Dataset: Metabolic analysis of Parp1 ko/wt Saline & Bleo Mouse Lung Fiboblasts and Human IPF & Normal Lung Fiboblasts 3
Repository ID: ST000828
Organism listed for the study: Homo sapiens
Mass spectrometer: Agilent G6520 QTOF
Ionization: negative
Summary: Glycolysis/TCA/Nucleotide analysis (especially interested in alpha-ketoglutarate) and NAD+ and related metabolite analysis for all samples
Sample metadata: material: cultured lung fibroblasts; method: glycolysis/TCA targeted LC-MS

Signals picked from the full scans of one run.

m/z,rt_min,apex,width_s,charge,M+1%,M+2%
129.089,9.21,1.1e3,27,-,-,-
418.000,9.21,6.2e2,20,-,-,-
157.085,9.21,5.6e2,25,-,-,-
628.178,9.23,6.8e2,7,-,-,-
220.063,9.26,1.2e3,9,-,-,-
253.218,9.26,1.1e3,35,-,-,-
275.103,9.26,7.0e2,14,-,-,-
522.036,9.26,6.2e2,8,-,-,-
305.024,9.28,1.1e3,16,-,-,-
269.246,9.28,7.2e2,35,-,-,-
263.056,9.28,6.9e2,10,-,-,-
780.026,9.29,1.4e3,126,1,25,-
374.035,9.29,1.3e3,16,-,-,-
113.021,9.29,7.9e2,14,-,-,-
876.093,9.29,7.5e2,12,-,-,-
523.026,9.29,6.8e2,21,-,-,-
130.086,9.31,1.5e3,93,-,-,-
646.048,9.31,7.6e2,18,-,-,-
357.931,9.31,6.3e2,7,-,-,-
838.558,9.33,1.0e3,30,-,-,-
79.957,9.34,1.5e3,25,-,-,-
537.004,9.34,1.2e3,20,-,-,-
250.025,9.36,1.5e3,20,-,-,-
305.018,9.36,1.2e3,18,-,-,-
771.061,9.36,1.1e3,17,-,-,-
174.992,9.36,1.0e3,32,-,-,-
299.000,9.36,9.8e2,10,-,-,-
543.013,9.36,6.2e2,25,-,-,-
935.964,9.36,5.9e2,10,-,-,-
297.969,9.36,5.7e2,15,-,-,-
897.030,9.38,7.2e2,19,-,-,-
875.092,9.38,6.5e2,9,-,-,-
813.539,9.38,5.8e2,27,-,-,-
249.977,9.38,5.8e2,6,-,-,-
272.999,9.39,9.9e2,24,-,-,-
131.080,9.39,5.9e2,12,-,-,-
288.974,9.41,5.8e2,10,-,-,-
142.020,9.43,8.3e2,18,-,-,-
603.955,9.43,5.6e2,26,-,-,-
281.247,9.44,1.5e3,53,-,-,-
187.105,9.44,1.2e3,46,-,-,-
271.084,9.44,8.8e2,14,-,-,-
352.121,9.44,6.0e2,25,-,-,-
305.022,9.48,9.7e2,8,-,-,-
347.010,9.48,7.8e2,47,-,-,-
115.039,9.48,5.8e2,12,-,-,-
117.055,9.51,1.5e3,19,-,-,-
241.117,9.51,1.0e3,19,-,-,-
173.116,9.51,8.0e2,6,-,-,-
267.077,9.54,9.9e2,10,-,-,-
188.092,9.54,9.8e2,11,-,-,-
167.026,9.54,8.8e2,7,-,-,-
176.990,9.54,8.7e2,17,-,-,-
968.997,9.54,5.8e2,34,-,-,-
693.970,9.56,9.3e2,59,-,-,-
249.973,9.56,6.3e2,12,-,-,-
1031.013,9.58,1.2e3,132,-,-,-
978.976,9.58,1.0e3,156,-,-,-
897.013,9.58,8.3e2,23,-,-,-
1176.226,9.58,7.9e2,19,-,-,-
709.940,9.58,7.4e2,37,-,-,-
796.020,9.58,7.2e2,27,-,-,-
999.009,9.58,6.8e2,14,-,-,-
345.085,9.58,5.8e2,15,-,-,-
181.007,9.58,5.6e2,12,-,-,-
214.144,9.59,1.5e3,19,-,-,-
299.005,9.59,1.2e3,19,-,-,-
369.228,9.59,9.6e2,22,-,-,-
158.081,9.61,6.5e2,14,-,-,-
208.934,9.61,5.6e2,27,-,-,-
116.072,9.63,9.2e2,54,-,-,-
222.042,9.64,1.5e3,21,-,-,-
958.241,9.64,1.0e3,6,-,-,-
263.053,9.64,6.8e2,19,-,-,-
292.058,9.66,1.3e3,32,-,-,-
196.027,9.68,1.4e3,19,-,-,-
274.054,9.68,7.8e2,10,-,-,-
208.069,9.69,8.9e2,35,-,-,-
305.022,9.71,1.4e3,6,-,-,-
227.200,9.71,1.3e3,55,-,-,-
1008.013,9.71,1.2e3,44,-,-,-
199.170,9.71,7.0e2,7,-,-,-
178.012,9.71,5.8e2,10,-,-,-
325.014,9.72,6.4e2,24,-,-,-
176.991,9.74,7.3e2,13,-,-,-
330.122,9.74,6.2e2,12,-,-,-
171.136,9.76,1.5e3,35,-,-,-
174.991,9.76,1.0e3,39,-,-,-
780.029,9.77,1.2e3,25,-,-,-
245.096,9.79,8.5e2,14,-,-,-
279.231,9.79,5.6e2,31,-,-,-
242.174,9.81,7.7e2,15,-,-,-
248.044,9.81,7.4e2,9,-,-,-
982.409,9.81,5.7e2,5,-,-,-
131.081,9.82,1.1e3,34,-,-,-
259.095,9.82,6.7e2,18,-,-,-
192.065,9.82,6.2e2,22,-,-,-
984.998,9.82,5.8e2,13,-,-,-
218.994,9.84,1.3e3,16,-,-,-
113.024,9.84,8.2e2,8,-,-,-
